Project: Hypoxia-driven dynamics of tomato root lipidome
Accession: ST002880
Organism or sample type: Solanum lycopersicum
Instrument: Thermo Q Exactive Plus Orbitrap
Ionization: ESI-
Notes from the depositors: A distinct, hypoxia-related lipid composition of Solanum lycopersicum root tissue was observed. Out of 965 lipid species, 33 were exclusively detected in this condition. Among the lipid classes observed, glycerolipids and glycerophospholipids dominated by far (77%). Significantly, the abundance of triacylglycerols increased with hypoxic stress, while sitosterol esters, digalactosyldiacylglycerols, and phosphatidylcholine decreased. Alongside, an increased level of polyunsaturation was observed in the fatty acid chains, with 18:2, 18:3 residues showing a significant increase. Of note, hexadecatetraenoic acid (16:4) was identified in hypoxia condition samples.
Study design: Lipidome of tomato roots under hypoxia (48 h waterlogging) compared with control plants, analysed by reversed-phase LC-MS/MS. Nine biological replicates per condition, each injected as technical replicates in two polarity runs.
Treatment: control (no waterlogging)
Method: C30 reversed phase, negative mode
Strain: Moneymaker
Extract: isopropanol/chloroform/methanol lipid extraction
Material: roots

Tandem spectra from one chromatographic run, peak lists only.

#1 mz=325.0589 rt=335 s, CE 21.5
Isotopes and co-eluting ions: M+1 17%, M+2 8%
{325.0587, 1000}
{279.2328, 23}
{163.0325, 140}
{162.0246, 312}
{161.0172, 11}

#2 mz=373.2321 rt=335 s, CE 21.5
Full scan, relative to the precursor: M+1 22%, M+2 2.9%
{373.2319, 1000}
{345.2371, 231}
{339.2438, 6}
{311.2494, 16}
{163.0325, 392}
{162.0243, 45}
{159.0556, 8}
{147.0553, 51}
{71.0519, 5}

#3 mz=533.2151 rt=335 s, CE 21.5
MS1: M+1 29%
{517.9655, 15}
{178.9227, 14}
{163.0325, 1000}
{158.9745, 340}
{144.1458, 15}
{135.1102, 15}
{128.8471, 14}
{115.9194, 157}
{112.9840, 21}
{100.9323, 53}
{69.0758, 14}

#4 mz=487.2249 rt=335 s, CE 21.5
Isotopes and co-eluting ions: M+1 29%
{246.7771, 28}
{228.8109, 30}
{167.9743, 52}
{165.9778, 59}
{163.0322, 35}
{158.9742, 68}
{115.9193, 32}
{112.9843, 1000}
{70.8967, 135}
{68.9942, 91}
{66.0688, 26}

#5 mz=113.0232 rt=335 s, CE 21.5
{68.9942, 1000}

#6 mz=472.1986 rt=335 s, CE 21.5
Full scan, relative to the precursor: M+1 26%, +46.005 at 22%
{278.2518, 12}
{165.9781, 1000}
{164.0359, 22}
{163.0323, 40}
{115.8516, 11}

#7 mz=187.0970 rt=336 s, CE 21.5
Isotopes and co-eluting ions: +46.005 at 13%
{187.0970, 1000}
{159.8930, 213}
{158.8921, 142}
{143.8977, 103}
{142.8972, 95}
{125.0959, 419}
{115.9191, 39}
{113.9247, 42}
{99.9243, 57}
{98.9376, 37}
{97.9299, 35}
{61.9548, 29}

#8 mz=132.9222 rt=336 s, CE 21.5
{132.9221, 179}
{116.9195, 44}
{115.9194, 1000}
{100.9321, 93}

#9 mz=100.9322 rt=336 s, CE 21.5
{100.9321, 1000}
{70.8770, 18}

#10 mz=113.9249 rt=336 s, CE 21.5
{113.9249, 1000}
{97.9299, 126}
{91.8838, 6}
{69.9976, 144}
{68.9943, 188}

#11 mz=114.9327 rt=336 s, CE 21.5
{114.9328, 1000}
{99.9243, 961}
{97.9299, 120}
{71.0486, 13}
{68.9942, 86}

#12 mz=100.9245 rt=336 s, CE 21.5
{100.9322, 1000}
{100.9247, 241}
{100.8990, 7}
{99.9244, 277}

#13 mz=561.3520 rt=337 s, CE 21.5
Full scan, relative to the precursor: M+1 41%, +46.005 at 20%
{561.3524, 116}
{165.9785, 12}
{163.0325, 1000}
{158.9749, 14}

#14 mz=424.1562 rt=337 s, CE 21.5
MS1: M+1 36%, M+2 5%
{393.1360, 14}
{379.1584, 1000}
{361.1481, 10}
{144.9223, 479}
{116.9271, 49}
{115.9193, 422}
{100.9323, 155}
{99.9244, 694}

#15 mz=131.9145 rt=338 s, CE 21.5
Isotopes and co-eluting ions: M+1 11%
{115.9194, 1000}
{100.9322, 71}
{99.9243, 72}

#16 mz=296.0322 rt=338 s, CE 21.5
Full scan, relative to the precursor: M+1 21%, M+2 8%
{296.0322, 1000}
{285.2605, 10}
{277.2170, 14}
{178.2141, 8}
{70.9482, 47}

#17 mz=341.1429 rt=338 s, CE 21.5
{341.1426, 1000}
{297.1529, 25}
{227.1289, 65}
{207.8717, 41}
{206.8741, 64}
{205.8566, 18}
{193.9258, 64}
{192.9279, 53}
{149.9358, 69}
{148.9380, 18}
{147.9204, 25}
{146.9222, 110}
{116.9275, 99}
{115.9187, 25}
{91.9299, 19}
{90.9318, 39}
{89.9240, 29}

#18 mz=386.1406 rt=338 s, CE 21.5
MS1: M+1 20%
{358.2405, 143}
{341.1426, 1000}
{257.9127, 86}
{195.8710, 82}
{163.0323, 134}
{144.9224, 473}
{115.9191, 379}
{100.9320, 208}
{99.9245, 772}

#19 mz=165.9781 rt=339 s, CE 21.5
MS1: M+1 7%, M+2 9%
{165.9781, 1000}
{134.0056, 9}

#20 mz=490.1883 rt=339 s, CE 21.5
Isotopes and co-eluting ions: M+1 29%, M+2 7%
{490.1880, 1000}
{314.0678, 14}
{193.9257, 6}
{165.9783, 7}
{163.1128, 7}

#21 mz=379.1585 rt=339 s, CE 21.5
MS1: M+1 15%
{379.1584, 1000}
{375.1275, 27}
{361.1480, 21}
{335.1699, 25}
{116.9272, 96}
{115.9194, 20}
{100.9321, 11}
{99.9245, 77}

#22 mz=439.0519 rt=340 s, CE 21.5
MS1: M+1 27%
{400.1273, 32}
{325.0586, 1000}
{325.0290, 18}
{162.0252, 47}
{144.9523, 27}
{112.9842, 734}
{105.1139, 26}
{68.9943, 78}

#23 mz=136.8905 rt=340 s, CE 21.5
{136.8905, 1000}
{126.1002, 15}
{93.0331, 282}
{80.0643, 14}

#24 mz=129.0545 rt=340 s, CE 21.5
{99.9245, 896}
{84.9836, 538}
{70.0367, 539}
{70.0323, 1000}
{69.9778, 163}
{56.0477, 160}
{52.9892, 163}

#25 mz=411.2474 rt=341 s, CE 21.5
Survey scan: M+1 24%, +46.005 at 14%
{411.2477, 1000}
{385.2844, 21}
{383.2523, 292}
{373.0940, 19}
{349.2643, 23}
{314.8032, 18}
{165.0286, 37}
{163.0325, 454}
{162.0255, 26}
{147.0552, 61}

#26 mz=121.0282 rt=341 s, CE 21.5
{121.0281, 1000}
{80.0383, 25}

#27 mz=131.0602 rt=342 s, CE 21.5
{131.0603, 1000}
{113.9249, 687}
{113.0143, 21}
{99.9244, 227}
{98.9378, 58}
{87.0436, 98}
{85.0645, 34}
{70.0334, 197}
{57.9461, 16}

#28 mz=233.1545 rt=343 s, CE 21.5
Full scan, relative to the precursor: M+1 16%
{233.1543, 1000}
{86.9989, 7}
{83.0486, 18}
{70.8784, 10}

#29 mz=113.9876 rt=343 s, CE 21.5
{113.9876, 169}
{97.9299, 698}
{69.9976, 769}
{68.9942, 1000}

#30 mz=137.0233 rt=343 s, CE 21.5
{137.0234, 879}
{108.0207, 84}
{93.0331, 1000}

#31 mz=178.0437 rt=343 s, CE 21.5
{178.0434, 1000}
{162.8876, 119}
{162.0247, 675}
{161.8881, 72}
{146.0474, 127}
{134.9865, 119}
{134.8739, 137}
{99.9364, 44}
{71.0190, 94}
{71.0153, 212}

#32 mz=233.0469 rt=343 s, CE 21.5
{233.0465, 1000}
{205.8432, 25}
{163.9587, 26}
{83.0486, 66}
{80.9944, 19}
{57.0329, 22}

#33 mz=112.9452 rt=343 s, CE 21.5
{69.6184, 20}
{68.9942, 1000}

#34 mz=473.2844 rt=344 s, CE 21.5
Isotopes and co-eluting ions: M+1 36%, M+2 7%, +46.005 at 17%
{473.2829, 1000}
{445.2883, 199}
{353.8068, 11}
{287.1223, 38}
{246.9638, 59}
{215.9555, 14}
{163.0325, 428}
{162.1815, 10}
{162.0254, 24}
{147.0551, 64}
{126.1063, 12}
{115.9194, 15}
{69.9863, 111}
{66.9941, 11}

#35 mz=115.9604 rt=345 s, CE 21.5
{115.9593, 66}
{99.9243, 1000}

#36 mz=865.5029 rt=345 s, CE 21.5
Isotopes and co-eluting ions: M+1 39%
{865.5046, 1000}
{847.4934, 87}
{841.9896, 37}
{745.1313, 41}
{618.6680, 38}
{163.0325, 958}
{158.9741, 85}
{147.0550, 80}
{62.9846, 36}

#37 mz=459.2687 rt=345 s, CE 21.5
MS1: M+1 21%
{459.2671, 1000}
{456.4450, 90}
{441.2574, 124}
{431.2749, 251}
{245.0746, 415}
{201.9684, 91}
{163.0325, 891}
{162.0242, 163}
{147.0551, 105}
{68.0785, 92}

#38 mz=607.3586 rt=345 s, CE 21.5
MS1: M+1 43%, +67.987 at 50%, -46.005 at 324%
{561.3475, 237}
{500.1276, 140}
{363.3740, 159}
{163.0320, 1000}
{78.8804, 134}
{69.0557, 137}

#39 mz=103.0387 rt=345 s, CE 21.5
{103.0385, 349}
{100.9245, 1000}
{99.9244, 220}
{59.0485, 107}
{57.0330, 569}

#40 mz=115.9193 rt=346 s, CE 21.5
{115.9193, 1000}
{99.9243, 113}
{71.0189, 5}
{71.0155, 17}

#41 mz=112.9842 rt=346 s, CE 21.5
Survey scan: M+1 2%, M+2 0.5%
{112.9842, 89}
{69.6181, 25}
{68.9942, 1000}

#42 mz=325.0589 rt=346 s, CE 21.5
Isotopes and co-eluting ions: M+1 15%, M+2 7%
{325.0588, 1000}
{163.0325, 152}
{162.0247, 295}
{161.0169, 11}

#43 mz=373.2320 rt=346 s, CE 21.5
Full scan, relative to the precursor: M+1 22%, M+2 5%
{373.2320, 1000}
{345.2371, 242}
{339.2453, 6}
{311.2497, 19}
{163.0325, 409}
{162.0243, 43}
{147.0552, 60}

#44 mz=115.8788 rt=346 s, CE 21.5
{99.9244, 1000}
{69.2864, 112}

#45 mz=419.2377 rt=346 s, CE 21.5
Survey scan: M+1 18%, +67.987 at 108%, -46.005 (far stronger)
{373.2325, 573}
{300.1497, 113}
{228.0765, 105}
{201.8579, 393}
{200.8521, 458}
{199.8507, 277}
{78.8949, 102}
{69.9331, 1000}

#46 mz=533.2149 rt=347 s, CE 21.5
{442.4675, 21}
{265.9453, 21}
{163.0325, 1000}
{158.9745, 406}
{125.9161, 19}
{115.9193, 196}
{100.9321, 38}

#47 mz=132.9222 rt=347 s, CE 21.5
{132.9222, 193}
{116.9197, 50}
{115.9194, 1000}
{100.9322, 94}

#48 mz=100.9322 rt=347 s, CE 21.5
{100.9672, 8}
{100.9322, 1000}
{100.9247, 212}
{100.9007, 8}
{99.9244, 257}

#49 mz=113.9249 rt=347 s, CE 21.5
{113.9249, 1000}
{97.9299, 118}
{69.9976, 163}
{68.9943, 172}

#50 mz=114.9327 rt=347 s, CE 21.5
{114.9327, 1000}
{99.9243, 918}
{97.9299, 108}
{71.0490, 15}
{68.9942, 86}

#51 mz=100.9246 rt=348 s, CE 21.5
{100.9247, 1000}
{69.0085, 69}
{69.0043, 203}

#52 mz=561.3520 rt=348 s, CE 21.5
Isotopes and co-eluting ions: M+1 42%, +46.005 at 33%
{561.3527, 97}
{163.0325, 1000}

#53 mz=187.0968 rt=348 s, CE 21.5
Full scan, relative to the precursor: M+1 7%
{187.0970, 1000}
{169.0856, 25}
{159.8927, 175}
{158.8923, 115}
{143.8981, 126}
{142.8972, 83}
{125.0959, 506}
{115.9193, 32}
{113.9249, 107}
{99.9242, 60}
{98.9377, 42}
{52.0205, 24}

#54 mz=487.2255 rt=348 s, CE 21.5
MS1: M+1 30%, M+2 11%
{167.9733, 31}
{165.9780, 60}
{158.9741, 50}
{115.9196, 35}
{112.9842, 1000}
{72.9515, 20}
{68.9944, 104}

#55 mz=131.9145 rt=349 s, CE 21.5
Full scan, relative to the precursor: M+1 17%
{115.9194, 1000}
{100.9322, 55}
{99.9242, 72}

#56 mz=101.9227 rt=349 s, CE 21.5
{101.9227, 486}
{99.9243, 1000}

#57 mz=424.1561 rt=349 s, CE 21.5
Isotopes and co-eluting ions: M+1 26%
{379.1579, 1000}
{359.2777, 75}
{261.9500, 75}
{144.9223, 489}
{115.9194, 426}
{100.9322, 162}
{99.9243, 776}
{70.9824, 383}

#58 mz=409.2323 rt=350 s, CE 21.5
{409.2287, 23}
{332.9969, 24}
{236.0728, 20}
{163.0325, 1000}
{132.9340, 18}

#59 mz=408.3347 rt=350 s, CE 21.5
{382.1813, 314}
{163.0325, 1000}
{92.1226, 296}
{71.1652, 461}
{71.1620, 727}
{71.1571, 735}
{63.1718, 245}

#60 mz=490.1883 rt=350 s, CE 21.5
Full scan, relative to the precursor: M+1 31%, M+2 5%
{490.1881, 1000}
{314.0676, 15}
{163.1116, 7}

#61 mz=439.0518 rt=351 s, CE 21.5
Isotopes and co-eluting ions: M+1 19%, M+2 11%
{325.0590, 1000}
{163.0319, 58}
{162.0242, 32}
{112.9842, 801}
{108.9051, 25}
{68.9941, 33}

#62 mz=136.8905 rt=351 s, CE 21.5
{136.8905, 1000}
{93.0332, 273}
{72.0985, 16}

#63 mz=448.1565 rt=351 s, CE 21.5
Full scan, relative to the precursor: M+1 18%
{404.1666, 90}
{403.1583, 1000}
{144.9220, 535}
{117.1242, 68}
{115.9193, 295}
{100.9323, 95}
{99.9242, 468}

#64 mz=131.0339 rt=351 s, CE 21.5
{131.0341, 74}
{113.9249, 1000}
{102.0947, 28}
{99.9243, 300}
{98.9375, 81}
{87.0437, 111}
{85.0644, 56}

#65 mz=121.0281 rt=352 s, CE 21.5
{121.0282, 1000}
{100.9245, 39}
{94.0283, 45}

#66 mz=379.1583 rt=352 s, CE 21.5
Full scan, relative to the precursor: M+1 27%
{379.1583, 1000}
{361.1472, 36}
{165.2057, 16}
{152.9727, 14}
{116.9269, 84}
{116.9200, 18}
{115.9192, 34}
{99.9243, 59}
{83.9488, 15}
{77.0570, 15}
{71.9388, 16}
{53.0662, 14}

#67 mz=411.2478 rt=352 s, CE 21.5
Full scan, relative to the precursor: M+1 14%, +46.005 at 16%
{411.2481, 1000}
{383.2525, 252}
{359.4399, 29}
{184.1739, 25}
{165.0281, 39}
{163.0325, 434}
{162.0253, 50}
{147.0549, 60}
{128.0126, 24}

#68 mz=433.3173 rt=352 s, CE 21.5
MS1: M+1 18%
{336.3092, 1000}
{252.0667, 862}
{192.0842, 731}
{171.8979, 678}
{80.0928, 819}
{63.0319, 654}

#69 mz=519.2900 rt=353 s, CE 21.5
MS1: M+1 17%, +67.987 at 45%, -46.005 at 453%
{473.2842, 1000}
{163.0319, 430}
{125.9484, 224}
{70.9853, 486}
{70.9811, 684}

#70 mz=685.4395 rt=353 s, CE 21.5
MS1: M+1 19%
{685.4426, 43}
{613.8772, 18}
{479.4043, 18}
{365.8825, 14}
{357.6632, 16}
{165.9783, 37}
{163.0325, 1000}
{158.9745, 66}
{115.9192, 46}
{113.9701, 15}
{112.9842, 13}
{104.0491, 14}
{100.9317, 17}
{52.9863, 13}

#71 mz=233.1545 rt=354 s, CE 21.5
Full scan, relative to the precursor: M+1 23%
{233.1543, 1000}
{188.9422, 7}
{103.8525, 7}
{83.0485, 11}
{70.8764, 41}

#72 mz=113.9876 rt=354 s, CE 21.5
{113.9877, 181}
{99.1179, 30}
{97.9298, 765}
{69.9976, 872}
{68.9942, 1000}

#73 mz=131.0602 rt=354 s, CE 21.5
{131.0603, 1000}
{113.9249, 732}
{99.9244, 218}
{98.9378, 51}
{87.0438, 74}
{85.0644, 29}

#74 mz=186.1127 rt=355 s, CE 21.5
{186.1126, 1000}
{173.8336, 43}
{158.8922, 155}
{142.8971, 83}
{130.0954, 45}
{128.0881, 56}
{125.0959, 597}
{99.9245, 59}
